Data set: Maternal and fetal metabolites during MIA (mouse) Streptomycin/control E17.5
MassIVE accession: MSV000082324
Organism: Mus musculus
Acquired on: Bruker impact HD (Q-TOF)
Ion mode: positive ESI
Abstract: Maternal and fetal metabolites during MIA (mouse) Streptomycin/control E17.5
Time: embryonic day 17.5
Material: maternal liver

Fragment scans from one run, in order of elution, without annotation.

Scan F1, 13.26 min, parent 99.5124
78.9972; 8%
88.0057; 43%
97.0100; 100%
97.9079; 5%
98.0066; 27%

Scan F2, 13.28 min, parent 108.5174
88.0048; 9%
92.9457; 5%
96.9869; 11%
97.0097; 56%
98.0134; 100%
101.0095; 10%
101.9109; 10%
103.0138; 12%
104.8770; 16%

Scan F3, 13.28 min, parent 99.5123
88.0025; 19%
90.0240; 5%
97.0088; 100%
98.0097; 21%

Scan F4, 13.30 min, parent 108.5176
87.0018; 19%
88.0047; 9%
96.0086; 5%
97.0093; 12%
97.9823; 5%
98.0129; 100%
98.0828; 6%
98.1002; 7%
99.9473; 5%
100.0140; 4%
101.8902; 10%
102.0161; 9%
103.9081; 8%
106.0147; 27%

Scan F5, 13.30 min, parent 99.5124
88.0044; 52%
88.9978; 6%
97.0088; 100%
98.0064; 33%

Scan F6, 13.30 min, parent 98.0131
74.9350; 12%
78.9985; 47%
88.0067; 67%
89.9547; 23%
92.9494; 16%
98.0118; 100%

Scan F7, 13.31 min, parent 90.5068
78.9985; 21%
87.0054; 68%
88.0034; 100%
88.0227; 55%
88.0456; 18%
89.0017; 26%

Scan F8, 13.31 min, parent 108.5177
79.9361; 5%
88.0033; 19%
89.0126; 8%
96.0116; 14%
97.0099; 27%
98.0145; 100%
98.9539; 5%
99.8659; 5%
106.0147; 6%
107.0167; 11%

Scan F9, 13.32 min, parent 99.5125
87.0052; 12%
88.0033; 12%
89.0025; 7%
97.0099; 100%
98.0073; 13%

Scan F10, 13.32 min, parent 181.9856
96.9508; 11%
96.9734; 13%
113.9584; 12%
114.9842; 8%
131.9747; 18%
136.9313; 9%
140.9654; 28%
141.9771; 14%
145.9745; 10%
155.9731; 13%
156.9839; 16%
157.9746; 11%
158.9736; 100%
159.9719; 51%
175.9498; 16%
176.9816; 30%
177.9604; 9%
179.9916; 9%

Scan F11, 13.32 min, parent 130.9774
78.9990; 27%
88.0038; 82%
89.9066; 18%
90.9454; 21%
92.9512; 19%
96.9693; 25%
96.9880; 22%
97.0133; 54%
103.9588; 20%
106.0127; 39%
107.9205; 21%
111.0223; 100%
112.0091; 23%
114.9748; 18%
119.0122; 72%
120.0257; 19%
120.9644; 44%
126.9735; 36%

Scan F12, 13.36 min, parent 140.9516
97.9701; 25%
108.9574; 8%
113.9599; 6%
115.0496; 6%
115.9678; 10%
116.9739; 21%
117.9599; 6%
117.9786; 14%
118.9684; 16%
119.9467; 8%
122.9648; 7%
126.9716; 23%
131.9661; 7%
132.9350; 5%
135.9580; 5%
135.9928; 8%
140.9510; 100%

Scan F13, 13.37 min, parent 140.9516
85.9451; 10%
108.9673; 14%
112.0268; 13%
113.9716; 11%
116.9733; 17%
117.0091; 14%
117.9825; 12%
118.9380; 7%
118.9677; 27%
121.0316; 12%
125.9732; 7%
126.9726; 82%
127.9704; 8%
128.0227; 12%
128.9614; 14%
131.9738; 12%
133.9727; 11%
140.9512; 100%

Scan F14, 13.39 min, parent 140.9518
90.9468; 10%
97.9687; 12%
99.9812; 11%
108.9634; 15%
115.9643; 11%
115.9818; 8%
116.9718; 9%
117.9594; 9%
119.9545; 6%
125.9628; 9%
126.9719; 68%
128.9623; 7%
131.9751; 21%
132.9709; 10%
137.9812; 6%
138.9982; 12%
140.9535; 100%

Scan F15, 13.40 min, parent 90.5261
79.0171; 23%
87.0029; 72%
88.0009; 37%
88.0228; 100%

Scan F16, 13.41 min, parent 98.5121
78.0006; 14%
86.0063; 16%
87.0039; 78%
88.0005; 16%
88.0241; 25%
88.9508; 9%
89.9023; 7%
90.9456; 16%
96.0097; 100%
97.0087; 48%

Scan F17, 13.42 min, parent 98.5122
77.9961; 10%
78.1092; 12%
79.0166; 9%
87.0038; 100%
88.0027; 25%
95.0128; 8%
96.0099; 85%

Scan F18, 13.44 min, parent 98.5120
79.0206; 15%
86.0061; 9%
87.0047; 87%
88.0027; 8%
88.0178; 9%
92.0026; 8%
95.9872; 10%
96.0090; 100%
97.0103; 27%

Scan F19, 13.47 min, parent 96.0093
82.9774; 22%
84.0143; 35%
86.9690; 30%
93.0185; 100%

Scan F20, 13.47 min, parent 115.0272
74.9291; 25%
88.0269; 21%
90.9473; 100%
92.9471; 15%
93.0218; 23%
100.0063; 45%
104.9529; 15%
106.9808; 16%
108.9609; 16%
109.0326; 23%
112.0158; 27%
113.0241; 18%

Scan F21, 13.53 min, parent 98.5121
86.0061; 5%
87.0044; 100%
95.0106; 4%
96.0096; 60%
97.0095; 9%

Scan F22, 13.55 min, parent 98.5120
87.0038; 89%
96.0099; 100%

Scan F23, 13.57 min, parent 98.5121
78.0002; 7%
86.0074; 4%
87.0043; 100%
90.9466; 19%
95.0123; 11%
96.0092; 93%
97.0080; 6%

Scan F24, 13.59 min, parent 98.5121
87.0040; 84%
90.9483; 10%
95.0151; 9%
96.0091; 100%

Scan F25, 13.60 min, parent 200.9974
84.9645; 17%
114.9708; 62%
117.9361; 12%
128.9542; 45%
132.9596; 12%
135.9435; 15%
145.9370; 13%
146.9594; 36%
149.9832; 15%
153.9536; 28%
158.9632; 60%
159.9613; 18%
160.9662; 21%
176.9741; 100%
177.0031; 15%
177.9820; 18%
178.9777; 29%
189.8789; 13%

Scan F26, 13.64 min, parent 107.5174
75.0073; 16%
77.0002; 10%
84.0135; 8%
86.0070; 31%
89.9368; 10%
93.0211; 100%
94.0252; 11%
95.0117; 50%
96.0141; 8%
99.0019; 10%
99.0584; 14%
104.0141; 9%
105.0295; 53%

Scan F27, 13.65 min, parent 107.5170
75.0100; 9%
77.0078; 12%
78.0082; 10%
82.9829; 9%
83.9872; 13%
84.0151; 8%
86.0054; 24%
87.0033; 16%
90.9529; 9%
93.0203; 100%
95.0133; 9%
96.0099; 8%
104.9831; 7%
105.0283; 18%

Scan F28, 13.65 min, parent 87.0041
74.9741; 41%
82.9742; 31%
84.0151; 100%
87.0017; 86%

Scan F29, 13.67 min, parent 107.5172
75.0068; 12%
84.0135; 14%
86.0066; 19%
90.9404; 7%
93.0202; 100%
95.0107; 26%
95.1021; 4%
96.0100; 19%
97.1034; 8%
98.0145; 16%
102.0255; 10%
104.0212; 21%
105.0170; 11%
105.0317; 23%

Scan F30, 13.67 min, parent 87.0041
75.0110; 28%
77.9974; 15%
84.0121; 38%
87.0033; 100%

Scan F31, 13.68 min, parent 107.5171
75.0114; 35%
77.0003; 19%
83.9502; 21%
84.0152; 57%
86.0062; 67%
87.0024; 44%
89.9505; 14%
93.0207; 96%
94.8629; 13%
95.0120; 100%
95.0293; 29%
96.0077; 34%
96.0265; 26%
97.9519; 17%
98.9855; 26%
102.0259; 19%

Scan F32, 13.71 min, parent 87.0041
74.9788; 100%
77.0044; 100%
80.0148; 83%
84.0139; 97%

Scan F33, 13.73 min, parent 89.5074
86.0061; 7%
87.0044; 100%

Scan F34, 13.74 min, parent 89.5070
86.0058; 9%
87.0042; 100%

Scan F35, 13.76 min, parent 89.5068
87.0032; 100%

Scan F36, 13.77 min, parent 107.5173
76.9994; 9%
82.9774; 8%
84.0166; 35%
85.0077; 7%
85.9438; 5%
86.0059; 26%
87.0033; 16%
88.9291; 9%
90.9029; 7%
93.0200; 100%
94.0036; 9%
95.0095; 34%
96.0101; 18%
100.9879; 7%
102.0255; 7%

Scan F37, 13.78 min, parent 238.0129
115.9552; 12%
116.9614; 11%
146.9726; 13%
149.0121; 15%
149.9316; 10%
159.9748; 13%
164.9849; 100%
165.9894; 25%
177.0086; 40%
177.9086; 9%
177.9927; 30%
181.9913; 15%
190.9983; 33%
192.9466; 10%
195.0179; 59%
213.9223; 14%
229.0856; 10%
231.9366; 24%

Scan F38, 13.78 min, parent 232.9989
115.9539; 13%
132.9576; 16%
133.9648; 14%
144.9585; 11%
145.9645; 23%
148.9595; 13%
148.9914; 18%
150.0024; 11%
160.9546; 19%
161.9588; 15%
162.9629; 14%
164.9859; 84%
177.0098; 20%
191.9714; 31%
192.9802; 100%
208.9701; 24%
209.9831; 22%
213.9126; 11%

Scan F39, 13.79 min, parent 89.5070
77.9978; 8%
87.0040; 100%

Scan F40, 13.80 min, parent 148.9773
84.9575; 25%
106.9659; 16%
109.9592; 56%
113.9630; 76%
114.0891; 32%
114.9673; 20%
115.9760; 20%
126.9733; 45%
127.0000; 15%
128.9504; 47%
130.0898; 16%
131.9746; 47%
132.1039; 100%
140.9445; 43%
144.9857; 48%
145.9890; 18%
147.0274; 22%
148.9812; 58%

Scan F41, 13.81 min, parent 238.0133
109.9692; 10%
126.9699; 10%
145.9644; 10%
147.1163; 9%
156.9613; 10%
163.9819; 12%
164.9844; 100%
167.0236; 14%
177.9907; 19%
195.0186; 31%
196.9717; 10%
207.9294; 11%
208.0093; 13%
209.0078; 14%
213.9206; 22%
219.9587; 10%
233.9045; 16%
238.0140; 14%

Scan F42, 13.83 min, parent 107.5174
75.0083; 17%
84.0141; 57%
86.0060; 28%
90.9472; 8%
93.0204; 100%
94.0222; 19%
95.0110; 93%
96.0117; 31%
97.0090; 21%
99.0058; 15%
102.0237; 22%
104.9152; 10%
105.0333; 18%

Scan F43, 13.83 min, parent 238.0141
115.9624; 10%
131.0014; 12%
151.9759; 15%
158.9716; 9%
163.9552; 9%
163.9721; 9%
164.9837; 100%
165.9883; 15%
170.9656; 12%
177.0080; 21%
177.9961; 18%
190.9906; 11%
195.0160; 13%
206.9956; 9%
208.0030; 25%
218.0404; 10%
223.9670; 10%
238.0132; 23%

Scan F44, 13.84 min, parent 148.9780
84.9587; 38%
86.0604; 45%
92.9021; 42%
108.9617; 60%
114.9702; 83%
119.9787; 40%
120.9616; 40%
124.9701; 42%
126.9733; 100%
129.9413; 42%
130.9757; 68%
131.9714; 66%
136.9138; 25%
144.9787; 47%
146.9639; 43%
148.9800; 83%

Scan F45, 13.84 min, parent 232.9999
115.9535; 10%
133.9656; 12%
144.9598; 12%
145.9663; 27%
148.9885; 15%
151.9802; 13%
161.9583; 12%
162.9704; 10%
164.9845; 58%
166.9805; 13%
174.9659; 11%
177.9819; 10%
179.9726; 12%
190.9867; 27%
191.9749; 21%
192.9787; 100%
208.9763; 10%
209.9811; 31%

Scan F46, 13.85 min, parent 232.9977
115.9561; 27%
116.9662; 13%
140.0651; 11%
145.9664; 28%
148.9890; 19%
151.9767; 18%
162.9868; 15%
163.9762; 44%
164.9876; 44%
168.9438; 10%
178.9517; 15%
179.9693; 25%
190.9845; 15%
192.9580; 21%
192.9818; 100%
208.9741; 25%
209.9806; 37%
226.9558; 12%

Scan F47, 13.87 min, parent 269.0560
84.9591; 10%
112.9893; 13%
130.9983; 29%
146.0579; 14%
146.1159; 12%
149.0078; 15%
177.0083; 52%
177.0301; 17%
195.0183; 100%
196.0270; 17%
199.9734; 11%
203.9982; 13%
213.0235; 20%
218.0324; 15%
223.9184; 11%
228.0388; 14%
229.9531; 12%
235.9921; 10%

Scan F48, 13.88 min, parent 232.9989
115.9525; 9%
132.9581; 16%
133.9602; 15%
144.9588; 11%
145.9676; 34%
148.9880; 15%
151.9809; 23%
162.9697; 19%
163.9762; 9%
164.9851; 62%
180.9762; 11%
190.9848; 33%
191.9727; 65%
192.9801; 100%
199.9910; 18%
208.9768; 9%
209.9832; 27%
226.8899; 10%

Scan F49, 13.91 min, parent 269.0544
100.9914; 11%
130.9982; 18%
131.9744; 16%
149.0130; 55%
159.9645; 15%
177.0067; 49%
182.9894; 10%
185.9875; 23%
195.0172; 100%
205.9879; 12%
206.8881; 11%
213.0315; 18%
227.9257; 12%
232.9853; 13%
245.9645; 14%
245.9922; 11%
250.9335; 12%
252.9998; 18%

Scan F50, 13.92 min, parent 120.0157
78.9303; 6%
85.9436; 5%
85.9988; 7%
96.9929; 6%
97.9499; 6%
105.0125; 9%
107.9447; 5%
108.0125; 18%
111.0072; 32%
111.9367; 9%
111.9596; 8%
112.0290; 8%
113.9617; 20%
115.9746; 4%
116.9479; 5%
118.0135; 10%
120.0148; 100%

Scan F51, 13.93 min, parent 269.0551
131.0022; 45%
132.9185; 10%
138.9916; 10%
144.9554; 16%
149.0113; 26%
165.0131; 11%
176.9875; 20%
177.0097; 41%
192.9114; 15%
195.0205; 100%
203.9900; 17%
216.9726; 20%
223.0328; 10%
223.0551; 23%
226.9708; 11%
227.0102; 11%
228.9845; 10%
230.1464; 11%

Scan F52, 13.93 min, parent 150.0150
89.0584; 20%
89.9399; 25%
90.9466; 23%
92.0091; 21%
105.0314; 14%
110.0210; 42%
113.9641; 29%
119.0008; 19%
122.0177; 25%
128.9851; 18%
132.0026; 40%
132.1033; 75%
133.0506; 19%
136.9289; 22%
140.9496; 33%
141.9577; 19%
146.0185; 19%
150.0154; 100%

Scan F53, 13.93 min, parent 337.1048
89.0602; 8%
98.0341; 7%
110.0602; 8%
145.0969; 8%
176.1472; 7%
180.8832; 8%
226.9625; 8%
234.9050; 7%
247.8636; 7%
249.9202; 7%
264.0063; 7%
271.9746; 7%
288.8845; 9%
290.0128; 7%
295.1669; 7%
301.9171; 7%
312.9166; 8%
337.1033; 100%

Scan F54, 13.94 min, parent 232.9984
113.9634; 10%
116.9635; 14%
133.9647; 11%
134.9737; 15%
143.9511; 11%
144.9489; 9%
145.9670; 26%
151.9777; 15%
162.9686; 11%
164.9832; 45%
190.9722; 20%
191.9684; 14%
192.9783; 100%
196.9846; 9%
208.9752; 18%
209.9821; 33%
210.9871; 10%
211.9384; 10%

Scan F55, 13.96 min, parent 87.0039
75.0126; 100%

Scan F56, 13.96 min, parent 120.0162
80.9930; 9%
90.9500; 8%
98.9561; 7%
107.0060; 10%
107.9964; 12%
108.0131; 30%
111.0108; 10%
111.9635; 8%
112.0125; 11%
113.9602; 17%
116.9644; 21%
120.0140; 100%

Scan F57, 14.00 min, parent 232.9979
107.9521; 12%
115.9538; 15%
131.9881; 10%
132.9570; 10%
145.9689; 45%
148.9886; 16%
150.9353; 10%
160.9543; 12%
162.9719; 11%
164.9846; 40%
168.9511; 10%
178.9623; 14%
179.9720; 12%
190.9805; 38%
191.9697; 30%
192.9799; 100%
209.9812; 33%
211.9361; 10%

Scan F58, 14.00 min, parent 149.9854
89.9384; 57%
90.9465; 48%
90.9658; 54%
99.0064; 44%
112.0289; 59%
121.9646; 59%
122.0130; 37%
128.0247; 61%
131.9298; 70%
131.9715; 41%
132.0993; 26%
132.9637; 54%
134.9748; 96%
140.9537; 41%
144.9700; 63%
144.9879; 100%
146.0307; 46%

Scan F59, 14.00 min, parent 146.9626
100.9656; 59%
119.0208; 49%
120.0243; 35%
123.9447; 43%
123.9645; 100%
124.9642; 57%
128.9657; 32%
129.9699; 35%
133.9586; 38%
133.9983; 41%
134.0270; 49%
134.9696; 44%
135.9485; 33%
136.9494; 27%
138.9575; 37%
142.0252; 48%

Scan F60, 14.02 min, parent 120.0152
74.9372; 8%
84.0135; 10%
87.9429; 8%
90.0065; 8%
97.0292; 9%
99.0046; 8%
104.9867; 7%
105.0106; 9%
111.0110; 34%
111.9908; 10%
112.0391; 3%
112.9773; 8%
114.0928; 4%
115.9659; 6%
116.9638; 13%
118.0235; 10%
120.0131; 100%

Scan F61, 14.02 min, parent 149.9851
79.0194; 45%
105.0352; 42%
107.9417; 36%
116.9630; 49%
118.9444; 37%
120.9606; 36%
121.0260; 37%
125.9644; 43%
126.9707; 55%
128.9822; 55%
129.9978; 42%
130.9702; 37%
131.9751; 43%
132.0053; 87%
132.0997; 100%
132.9772; 49%
141.9605; 43%
146.9962; 46%

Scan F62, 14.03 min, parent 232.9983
116.9645; 4%
133.9614; 6%
144.9577; 7%
145.9698; 11%
146.9692; 6%
148.9894; 17%
151.9756; 17%
160.9562; 5%
162.9681; 9%
164.9846; 43%
179.9692; 4%
190.9858; 5%
191.9739; 18%
192.9801; 100%
209.9802; 26%
211.9414; 4%
212.9283; 4%

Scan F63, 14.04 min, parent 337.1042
112.0257; 6%
144.9975; 6%
151.1009; 6%
165.9888; 6%
192.9816; 6%
193.9434; 7%
201.0039; 7%
206.0144; 6%
227.9725; 7%
232.9110; 6%
242.9710; 8%
245.0166; 7%
248.8559; 6%
258.9944; 13%
282.2939; 8%
289.8752; 12%
313.9043; 7%
337.1065; 100%

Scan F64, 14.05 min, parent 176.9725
107.0070; 18%
119.0047; 21%
126.9548; 18%
128.9504; 22%
129.9728; 20%
131.0051; 37%
133.0050; 18%
133.0513; 19%
135.0034; 21%
149.0092; 100%
150.0142; 18%
153.0344; 18%
155.0193; 27%
158.9615; 33%
164.9753; 35%
164.9963; 19%
167.0229; 86%
176.9724; 95%

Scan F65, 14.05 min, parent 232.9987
116.9594; 8%
121.0367; 7%
141.9890; 6%
144.9607; 10%
145.9646; 8%
157.9923; 8%
161.9588; 6%
162.9762; 14%
163.9782; 17%
164.9840; 60%
180.9827; 8%
182.9957; 8%
190.9567; 10%
191.9732; 24%
192.9796; 100%
193.9850; 11%
209.9483; 10%
209.9856; 33%

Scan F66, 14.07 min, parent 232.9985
113.9746; 14%
123.9803; 11%
134.9731; 12%
144.9547; 10%
145.9635; 15%
148.9908; 11%
151.9769; 23%
162.9692; 18%
163.9789; 17%
164.9888; 52%
170.9238; 10%
176.9919; 13%
178.9651; 16%
190.9712; 13%
191.9709; 66%
192.9816; 100%
208.9732; 46%
209.9819; 39%

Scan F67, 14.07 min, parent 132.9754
84.0141; 39%
86.0918; 19%
90.9492; 41%
92.9497; 19%
93.0201; 17%
97.0034; 14%
97.0257; 13%
100.0170; 23%
101.0135; 31%
112.0126; 18%
113.0068; 15%
113.9630; 100%
114.9630; 15%
115.0383; 15%
121.0306; 34%
122.0197; 31%
123.0139; 35%
130.0177; 17%

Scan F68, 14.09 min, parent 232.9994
114.9662; 13%
140.0453; 8%
145.9676; 20%
146.9623; 8%
148.9884; 29%
151.9824; 19%
153.1317; 8%
162.9686; 14%
163.9861; 11%
164.9830; 60%
190.9594; 11%
190.9827; 31%
191.9701; 45%
192.9811; 100%
205.9866; 9%
208.9544; 12%
209.9809; 43%
214.9100; 9%

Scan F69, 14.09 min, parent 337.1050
127.0377; 8%
187.0032; 7%
206.9522; 8%
214.9424; 7%
238.0164; 12%
239.9203; 8%
242.1193; 8%
244.9496; 9%
251.0415; 7%
270.8631; 7%
274.0184; 9%
290.0116; 7%
293.9394; 7%
303.9690; 9%
304.9081; 7%
319.9051; 8%
325.9806; 7%
337.1065; 100%

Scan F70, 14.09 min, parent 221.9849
97.9694; 34%
108.0809; 11%
119.9678; 9%
135.0037; 11%
139.9209; 10%
141.9614; 32%
152.9892; 9%
159.9701; 100%
164.9403; 11%
164.9810; 24%
166.0032; 12%
182.9529; 12%
182.9863; 25%
185.0250; 11%
198.9661; 26%
200.9828; 14%
215.9190; 12%
216.9785; 53%

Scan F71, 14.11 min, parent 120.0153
96.9988; 7%
98.0016; 8%
105.0082; 6%
108.8581; 11%
111.0104; 7%
111.9700; 6%
112.0292; 9%
116.9626; 4%
120.0149; 100%

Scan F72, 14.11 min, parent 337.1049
83.0846; 9%
177.0639; 7%
185.1236; 7%
198.0019; 8%
216.9677; 7%
226.8936; 14%
240.9213; 10%
243.8743; 7%
248.8862; 7%
254.9552; 8%
261.9032; 8%
270.9176; 8%
274.2687; 8%
283.9523; 7%
291.8785; 8%
292.9301; 11%
294.9498; 10%
337.1037; 100%

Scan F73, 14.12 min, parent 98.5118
77.0070; 5%
77.9977; 6%
86.0058; 4%
87.0042; 59%
87.0268; 5%
93.0443; 6%
95.0119; 11%
96.0095; 100%

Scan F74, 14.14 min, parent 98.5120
77.9960; 10%
87.0038; 100%
90.9476; 11%
95.0115; 7%
96.0100; 87%
